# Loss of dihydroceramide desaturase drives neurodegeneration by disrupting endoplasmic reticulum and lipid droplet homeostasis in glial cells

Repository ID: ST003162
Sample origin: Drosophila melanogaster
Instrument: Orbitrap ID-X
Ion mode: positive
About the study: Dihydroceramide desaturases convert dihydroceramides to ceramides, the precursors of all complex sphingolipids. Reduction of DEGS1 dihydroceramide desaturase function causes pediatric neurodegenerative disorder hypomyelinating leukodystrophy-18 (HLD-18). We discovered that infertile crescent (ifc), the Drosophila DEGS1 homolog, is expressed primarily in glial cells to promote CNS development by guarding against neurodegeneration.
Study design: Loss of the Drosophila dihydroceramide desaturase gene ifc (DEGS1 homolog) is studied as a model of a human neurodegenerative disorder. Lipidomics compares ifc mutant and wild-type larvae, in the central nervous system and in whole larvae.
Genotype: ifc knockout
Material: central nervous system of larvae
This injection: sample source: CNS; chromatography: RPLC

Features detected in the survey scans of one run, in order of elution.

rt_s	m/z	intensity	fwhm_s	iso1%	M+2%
1038	587.540	2.6e5	6	-	-
1038	1456.108	2.4e5	5	102	58
1038	550.556	2.0e5	5	40	-
1038	834.493	6.8e4	8	-	-
1038	817.670	5.7e4	5	-	-
1038	788.497	5.0e4	6	48	-
1038	729.593	4.6e4	6	-	-
1038	735.538	1.5e5	8	48	13
1038	926.504	1.1e5	8	46	20
1038	726.661	6.3e4	8	47	-
1038	460.269	1.3e5	16	-	-
1038	1478.090	8.7e4	5	-	-
1038	770.569	7.6e4	7	50	-
1038	889.520	4.6e4	5	42	-
1039	773.526	2.5e5	7	27	-
1039	684.614	2.1e5	8	46	-
1039	683.593	8.1e4	8	-	-
1039	766.513	7.0e4	3	55	-
1039	814.640	5.4e4	7	-	-
1039	531.351	4.8e4	12	-	-
1039	797.508	4.4e4	6	-	-
1039	697.609	8.4e4	7	41	-
1039	656.582	7.8e4	8	-	-
1039	793.571	5.0e4	5	-	-
1040	661.538	6.6e4	8	-	-
1040	858.504	6.1e4	8	-	-
1040	970.468	6.0e4	7	-	-
1040	840.510	5.2e4	8	58	-
1040	754.574	4.7e4	5	-	-
1040	820.516	5.0e4	7	-	-
1040	594.509	8.2e4	5	41	-
1041	732.553	3.3e5	10	48	16
1041	857.500	1.3e5	9	-	-
1041	664.587	4.5e4	5	-	-
1041	622.540	1.1e5	5	37	-
1041	786.543	5.4e4	4	48	-
1043	754.535	6.0e4	6	43	-
1043	599.464	5.3e4	5	-	-
1046	418.881	5.4e4	25	-	-
1047	220.935	1.4e5	27	-	-
